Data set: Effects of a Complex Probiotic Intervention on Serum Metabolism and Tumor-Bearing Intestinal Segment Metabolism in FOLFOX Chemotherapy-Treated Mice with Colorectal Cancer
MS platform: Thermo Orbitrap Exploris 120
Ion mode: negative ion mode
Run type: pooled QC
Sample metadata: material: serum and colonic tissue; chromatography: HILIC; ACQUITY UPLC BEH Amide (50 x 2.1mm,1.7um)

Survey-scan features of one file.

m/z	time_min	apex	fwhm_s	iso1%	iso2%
1173.472	3.31	9.7e5	5	-	-
649.007	3.31	8.2e5	6	-	-
485.001	3.31	6.6e5	7	-	-
731.011	3.31	6.1e5	5	-	-
511.025	3.31	6.1e5	7	-	-
417.035	3.31	4.9e5	7	-	-
783.023	3.31	4.9e5	5	-	-
553.010	3.31	3.8e5	8	-	-
741.003	3.32	1.6e6	6	-	-
537.014	3.32	1.4e6	7	-	-
701.020	3.32	1.1e6	5	-	-
100.334	3.32	1.0e6	5	-	-
645.516	3.32	9.0e5	4	48	-
1106.038	3.32	9.0e5	3	-	-
1141.025	3.32	7.6e5	3	-	-
99.003	3.32	6.0e5	4	-	-
1078.368	3.32	5.8e5	3	-	-
117.258	3.32	5.3e5	4	-	-
118.557	3.32	5.2e5	3	-	-
483.042	3.32	4.7e5	5	-	-
499.038	3.32	4.7e5	5	-	-
401.040	3.32	4.5e5	6	-	-
76.256	3.32	3.3e5	6	-	-
97.672	3.33	1.8e6	4	-	-
997.487	3.33	1.7e6	5	-	-
70.449	3.33	1.6e6	5	-	-
79.560	3.33	1.4e6	4	-	-
1105.703	3.33	1.4e6	3	-	-
1168.358	3.33	1.1e6	3	-	-
109.445	3.33	9.2e5	5	-	-
1125.385	3.33	8.6e5	4	-	-
1091.972	3.33	8.5e5	7	-	-
1179.715	3.33	8.0e5	3	107	-
567.004	3.33	8.0e5	7	-	-
115.895	3.33	7.2e5	3	-	-
1153.054	3.33	6.3e5	3	-	-
94.447	3.33	5.7e5	3	-	-
96.757	3.33	5.6e5	5	-	-
402.998	3.33	5.3e5	7	-	-
88.671	3.33	5.1e5	3	-	-
82.003	3.33	5.1e5	6	-	-
85.335	3.33	4.8e5	3	-	-
89.891	3.33	4.7e5	3	-	-
137.758	3.33	4.0e5	4	-	-
95.778	3.33	3.9e5	4	-	-
73.029	3.33	3.7e5	12	-	-
79.671	3.33	3.5e5	3	-	-
335.032	3.33	3.3e5	7	-	-
127.668	3.33	3.2e5	3	-	-
1079.489	3.34	2.0e6	5	-	-
373.009	3.34	1.8e6	7	-	-
673.025	3.34	1.5e6	7	22	-
91.222	3.34	1.2e6	6	-	-
619.017	3.34	1.1e6	6	-	-
389.999	3.34	7.3e5	8	-	-
797.993	3.34	5.8e5	3	-	-
565.045	3.34	5.3e5	7	-	-
306.014	3.34	5.0e5	7	-	-
264.015	3.34	4.8e5	8	-	-
554.009	3.34	4.5e5	5	-	-
86.667	3.34	3.8e5	4	-	-
70.560	3.34	3.3e5	3	-	-
1120.491	3.35	1.8e6	5	87	-
1131.969	3.35	1.6e6	4	34	-
82.111	3.35	1.4e6	6	-	-
533.989	3.35	1.2e6	7	-	-
1132.473	3.35	9.5e5	5	-	-
171.027	3.35	8.9e5	9	-	-
1161.994	3.35	7.5e5	4	-	-
77.555	3.35	4.8e5	5	-	-
72.999	3.36	1.5e6	7	-	-
845.463	3.36	1.5e6	3	88	-
968.464	3.36	1.4e6	3	-	-
729.972	3.36	1.4e6	6	-	-
1061.947	3.36	1.4e6	7	-	-
927.466	3.36	1.3e6	5	125	-
1009.468	3.36	1.3e6	6	114	-
886.463	3.36	1.2e6	5	72	-
575.493	3.36	1.2e6	7	-	-
1102.948	3.36	1.1e6	4	-	-
676.990	3.36	1.1e6	7	42	-
1091.471	3.36	9.0e5	5	-	-
942.995	3.36	8.8e5	5	-	-
595.490	3.36	6.6e5	5	-	-
1103.454	3.36	6.5e5	3	-	-
1033.431	3.36	4.2e5	3	-	-
337.235	3.36	3.1e5	4	-	-
594.987	3.37	2.0e6	5	-	-
979.944	3.37	1.9e6	3	18	-
721.956	3.37	1.9e6	3	25	-
938.943	3.37	1.8e6	3	-	-
897.942	3.37	1.7e6	3	30	-
1020.946	3.37	1.5e6	3	-	-
635.988	3.37	1.4e6	4	-	-
770.974	3.37	1.3e6	3	-	-
628.475	3.37	1.3e6	3	-	-
804.460	3.37	1.2e6	3	-	-
815.940	3.37	1.2e6	4	24	-
1143.950	3.37	1.1e6	5	-	-
1032.926	3.37	1.1e6	3	-	-
1155.931	3.37	1.1e6	3	-	-
966.955	3.37	1.0e6	5	-	-
1114.930	3.37	9.8e5	3	-	-
763.459	3.37	9.7e5	3	96	-
980.446	3.37	8.2e5	2	-	-
681.457	3.37	7.2e5	3	68	-
722.459	3.37	6.4e5	4	73	-
857.443	3.37	5.7e5	3	76	-
155.032	3.37	2.7e5	3	-	-
662.059	3.38	2.0e6	2	-	-
688.970	3.38	1.9e6	4	-	-
647.970	3.38	1.6e6	4	-	-
744.061	3.38	1.3e6	2	-	-
856.941	3.38	1.3e6	3	34	-
545.970	3.38	1.1e6	4	-	-
950.924	3.38	1.0e6	3	41	-
639.954	3.38	9.7e5	4	-	-
884.953	3.38	9.7e5	5	-	-
774.938	3.38	9.2e5	3	-	-
587.474	3.38	8.6e5	3	-	-
898.443	3.38	8.0e5	3	63	-
141.003	3.38	7.2e5	2	-	-
1073.929	3.38	7.0e5	3	-	-
700.951	3.38	6.7e5	3	-	-
472.002	3.38	6.0e5	8	-	-
553.985	3.38	6.0e5	4	-	-
782.954	3.38	5.8e5	3	-	-
1048.959	3.38	5.5e5	3	-	-
771.475	3.38	5.5e5	3	-	-
816.442	3.38	5.1e5	3	57	-
1085.909	3.38	4.9e5	2	-	-
689.472	3.38	4.5e5	3	-	-
648.471	3.38	4.4e5	3	-	-
876.939	3.38	3.1e5	5	-	-
917.939	3.38	2.9e5	3	-	-
532.981	3.40	1.8e6	7	-	-
252.045	3.40	1.3e6	3	-	-
606.968	3.40	9.7e5	5	-	-
733.937	3.40	8.7e5	3	-	-
173.017	3.40	7.9e5	3	-	-
868.922	3.40	7.5e5	3	-	-
604.015	3.40	7.1e5	8	-	-
456.044	3.40	6.5e5	3	-	-
565.967	3.40	6.4e5	5	-	-
741.951	3.40	6.4e5	3	54	-
802.950	3.40	6.2e5	3	-	-
538.046	3.40	5.6e5	3	-	-
909.923	3.40	5.2e5	4	-	-
179.055	3.40	4.6e5	11	-	-
374.041	3.40	4.4e5	3	-	-
786.919	3.40	4.1e5	6	-	-
1044.910	3.40	3.8e5	3	-	-
835.937	3.40	3.4e5	2	-	-
775.441	3.40	3.3e5	3	-	-
607.469	3.40	2.9e5	3	-	-
504.969	3.40	2.6e5	5	-	-
546.472	3.40	2.4e5	3	-	-
381.007	3.40	2.2e5	5	-	-
249.024	3.40	2.2e5	3	-	-
642.983	3.40	1.9e5	3	-	-
622.078	3.41	1.8e6	3	-	-
294.067	3.41	1.8e6	3	-	-
646.039	3.41	1.5e6	3	18	-
728.042	3.41	1.4e6	2	-	-
480.055	3.41	1.3e6	3	-	-
704.081	3.41	9.6e5	3	-	-
810.045	3.41	7.4e5	2	-	-
215.039	3.41	5.6e5	3	-	-
119.016	3.41	5.4e5	3	-	-
750.024	3.41	4.7e5	3	-	-
720.948	3.41	3.8e5	5	-	-
116.071	3.41	3.7e5	10	-	-
179.037	3.41	3.3e5	3	-	-
651.934	3.41	3.1e5	6	-	-
832.027	3.41	2.5e5	2	-	-
113.024	3.41	2.0e5	3	-	-
769.461	3.41	1.8e5	3	-	-
398.052	3.42	1.2e6	3	-	-
316.049	3.42	1.1e6	3	-	-
234.046	3.42	1.0e6	3	-	-
564.037	3.42	9.7e5	3	-	-
598.953	3.42	8.9e5	7	-	-
562.058	3.42	8.4e5	3	-	-
152.043	3.42	7.6e5	3	-	-
101.024	3.42	5.0e5	16	-	-
263.096	3.42	4.7e5	3	-	-
692.936	3.42	3.3e5	4	-	-
140.974	3.42	3.1e5	3	-	-
87.008	3.42	2.2e5	3	-	-
712.931	3.42	2.1e5	5	-	-
172.957	3.43	2.0e6	3	-	-
196.993	3.43	6.6e5	4	-	-
232.924	3.43	4.4e5	2	-	-
141.030	3.43	3.8e5	2	-	-
94.980	3.43	3.0e5	3	-	-
618.949	3.43	2.7e5	5	-	-
557.951	3.43	2.6e5	5	-	-
182.031	3.43	2.5e5	4	-	-
130.050	3.43	2.3e5	3	-	-
577.946	3.43	2.0e5	5	35	-
892.883	3.43	1.7e5	3	-	-
798.900	3.43	1.5e5	3	-	-
839.902	3.43	1.4e5	3	-	-
163.024	3.43	1.2e5	2	-	-
75.008	3.43	1.2e5	2	-	-
508.964	3.43	1.1e5	3	-	-
72.993	3.43	1.1e5	3	-	-
851.882	3.43	9.4e4	5	-	-
195.050	3.43	9.1e4	5	-	-
283.067	3.43	8.5e4	3	-	-
450.978	3.44	1.4e6	8	11	-
516.950	3.44	5.1e5	7	13	-
704.916	3.44	3.6e5	7	-	-
638.945	3.44	3.0e5	7	-	-
101.980	3.44	2.6e5	5	-	-
663.915	3.44	2.2e5	6	-	-
745.917	3.44	2.2e5	4	-	-
112.985	3.44	2.0e5	4	-	-
610.933	3.44	1.9e5	6	-	-
671.931	3.44	1.9e5	4	-	-
191.019	3.44	1.9e5	3	-	-
569.932	3.44	1.9e5	5	-	-
826.912	3.44	1.6e5	4	-	-
810.880	3.44	1.6e5	5	-	-
765.914	3.44	1.5e5	3	-	-
757.898	3.44	1.3e5	5	-	-
589.928	3.44	1.3e5	5	-	-
182.988	3.44	1.2e5	8	-	-
744.909	3.44	1.0e5	4	-	-
116.928	3.44	9.2e4	6	-	-
634.894	3.44	7.6e4	6	-	-
304.235	3.44	7.5e4	24	-	-
365.030	3.44	7.4e4	3	-	-
187.108	3.44	6.7e4	2	-	-
368.975	3.45	8.7e5	7	10	-
434.947	3.45	3.7e5	5	-	-
622.914	3.45	2.8e5	6	-	-
556.942	3.45	2.2e5	5	-	-
302.121	3.45	1.7e5	3	-	-
728.877	3.45	1.3e5	6	-	-
474.939	3.45	1.2e5	5	-	-
724.914	3.45	1.2e5	5	-	-
536.946	3.45	1.0e5	5	-	-
601.908	3.45	1.0e5	6	-	-
904.865	3.45	5.8e4	5	-	-
447.033	3.45	4.4e4	3	-	-
220.118	3.46	8.2e5	3	-	-
286.973	3.46	5.5e5	7	-	-
146.082	3.46	3.7e5	3	-	-
204.970	3.46	3.5e5	6	-	-
352.944	3.46	2.7e5	5	-	-
429.036	3.46	1.9e5	3	-	-
183.027	3.46	1.5e5	3	-	-
270.941	3.46	1.5e5	5	-	-
630.929	3.46	1.5e5	6	-	-
347.032	3.46	1.5e5	3	-	-
540.911	3.46	1.3e5	5	-	-
392.937	3.46	1.3e5	5	-	-
716.897	3.46	1.2e5	5	-	-
675.895	3.46	1.1e5	5	-	-
683.911	3.46	1.1e5	4	-	-
834.841	3.46	1.0e5	3	-	-
646.875	3.46	1.0e5	4	-	-
642.910	3.46	9.8e4	7	-	-
687.876	3.46	9.4e4	3	-	-
769.879	3.46	9.3e4	5	-	-
581.912	3.46	8.9e4	6	-	-
662.906	3.46	8.5e4	4	-	-
613.889	3.46	8.4e4	2	-	-
548.927	3.46	8.1e4	5	-	-
781.860	3.46	7.5e4	5	-	-
789.876	3.46	7.3e4	3	-	-
580.903	3.46	7.3e4	3	-	-
100.985	3.46	7.2e4	8	-	-
793.840	3.46	6.2e4	3	-	-
654.890	3.46	6.1e4	6	-	-
132.868	3.46	6.1e4	5	-	-
262.954	3.46	5.7e4	8	-	-
752.838	3.46	5.6e4	6	-	-
740.857	3.46	5.5e4	5	-	-
1022.808	3.46	5.2e4	4	-	-
623.416	3.46	4.9e4	4	-	-
162.982	3.46	4.4e4	4	-	-
928.827	3.46	4.3e4	3	-	-
413.960	3.46	3.8e4	6	-	-
1104.813	3.46	3.4e4	6	-	-
74.024	3.46	3.0e4	3	-	-
217.002	3.47	6.5e5	17	-	-
310.934	3.47	9.2e4	4	-	-
981.807	3.47	6.4e4	4	-	-
458.908	3.47	5.4e4	3	-	-
858.802	3.47	4.9e4	5	-	-
235.973	3.47	3.8e4	11	-	-
871.879	3.47	3.2e4	5	-	-
228.931	3.47	3.0e4	6	-	-
201.025	3.48	2.3e5	14	13	-
216.087	3.48	8.3e4	2	-	-
164.977	3.48	6.9e4	6	-	-
134.865	3.48	4.7e4	5	-	-
717.399	3.48	3.7e4	3	-	-
131.034	3.50	1.2e5	9	-	-
269.248	3.50	1.0e5	14	-	-
887.826	3.50	3.0e4	5	-	-
293.113	3.50	2.6e4	4	-	-
759.387	3.50	2.4e4	7	-	-
118.050	3.51	2.4e5	5	-	-
673.419	3.51	2.3e4	8	-	-
286.059	3.52	1.0e6	3	-	-
239.076	3.52	4.1e5	3	-	-
368.062	3.52	2.3e5	2	-	-
321.146	3.52	3.0e4	11	-	-
124.007	3.52	2.3e4	8	-	-
173.081	3.53	1.2e5	3	-	-
173.092	3.53	9.2e4	5	-	-
626.937	3.53	2.2e4	8	-	-
121.029	3.55	4.9e5	3	6	-
249.996	3.55	4.3e5	3	-	-
341.108	3.55	3.3e5	3	-	-
404.103	3.55	1.4e5	3	-	-
259.129	3.55	3.7e4	6	-	-
659.921	3.55	3.1e4	6	-	-
290.019	3.56	1.0e6	3	-	-
147.962	3.56	4.3e4	15	-	-
577.969	3.57	3.3e4	8	-	-
393.083	3.57	3.2e4	4	-	-
671.900	3.57	2.3e4	8	-	-
215.092	3.57	2.3e4	3	-	-
272.882	3.59	2.6e4	13	-	-
224.023	3.60	3.9e5	3	-	-
313.930	3.60	4.3e4	14	-	-
970.476	3.60	3.8e4	5	70	-
200.053	3.61	6.4e4	14	-	-
548.955	3.61	4.9e4	11	-	-
173.009	3.61	4.8e4	2	-	-
630.959	3.62	4.2e4	10	-	-
614.929	3.62	3.9e4	12	-	-
159.066	3.62	3.7e4	4	-	-
162.939	3.62	3.5e4	12	-	-
696.929	3.62	3.1e4	9	-	-
654.920	3.62	2.3e4	9	-	-
657.320	3.64	1.9e5	3	-	-
108.093	3.64	5.0e4	3	-	-
458.188	3.64	3.3e4	5	-	-
150.031	3.65	7.7e4	5	-	-
203.028	3.66	2.6e5	16	-	-
661.040	3.66	7.9e4	5	24	-
579.037	3.66	7.9e4	6	25	-
577.058	3.66	6.7e4	6	-	-
683.022	3.66	5.1e4	5	29	-
743.043	3.66	4.8e4	5	-	-
345.068	3.66	3.6e4	3	-	-
677.013	3.66	3.4e4	5	-	-
765.026	3.66	2.8e4	5	-	-
706.983	3.66	2.8e4	5	-	-
105.038	3.66	2.6e4	3	-	-
767.003	3.66	2.3e4	5	-	-
118.051	3.68	3.1e5	9	-	-
197.033	3.68	5.2e4	3	-	-
601.019	3.68	4.9e4	5	-	-
187.061	3.68	3.8e4	4	-	-
157.050	3.68	3.6e4	3	-	-
445.130	3.68	3.3e4	5	-	-
259.118	3.68	2.8e4	4	-	-
217.107	3.68	2.5e4	5	-	-
115.003	3.69	6.6e5	3	-	-
415.146	3.69	3.6e4	3	-	-
519.016	3.69	3.5e4	5	-	-
437.013	3.69	2.4e4	6	-	-
453.044	3.69	2.3e4	5	-	-
249.046	3.70	1.3e5	7	-	-
413.052	3.70	1.2e5	6	14	-
495.055	3.70	9.7e4	6	16	-
473.073	3.70	9.6e4	8	16	-
391.070	3.70	9.0e4	7	-	-
331.049	3.70	8.5e4	8	-	-
267.072	3.70	8.3e4	5	-	-
555.076	3.70	6.4e4	6	18	-
309.067	3.70	5.0e4	12	-	-
371.041	3.70	4.4e4	6	-	-
497.034	3.70	4.0e4	5	-	-
665.084	3.70	3.7e4	5	-	-
663.106	3.70	3.7e4	5	-	-
417.097	3.70	3.2e4	4	-	-
595.010	3.70	2.8e4	5	-	-
511.028	3.70	2.8e4	5	-	-
289.039	3.70	2.7e4	9	-	-
167.931	3.70	2.7e4	12	-	-
637.078	3.70	2.7e4	5	-	-
698.995	3.70	2.3e4	5	-	-
829.090	3.70	2.3e4	5	-	-
723.126	3.70	2.2e4	4	-	-
477.118	3.72	6.6e4	7	-	-
559.121	3.72	6.6e4	5	-	-
499.100	3.72	5.3e4	5	-	-
581.103	3.72	5.3e4	6	-	-
189.076	3.72	4.9e4	6	-	-
395.115	3.72	4.8e4	7	-	-
747.087	3.72	3.9e4	5	32	-
641.124	3.72	3.5e4	5	-	-
429.026	3.72	2.8e4	13	-	-
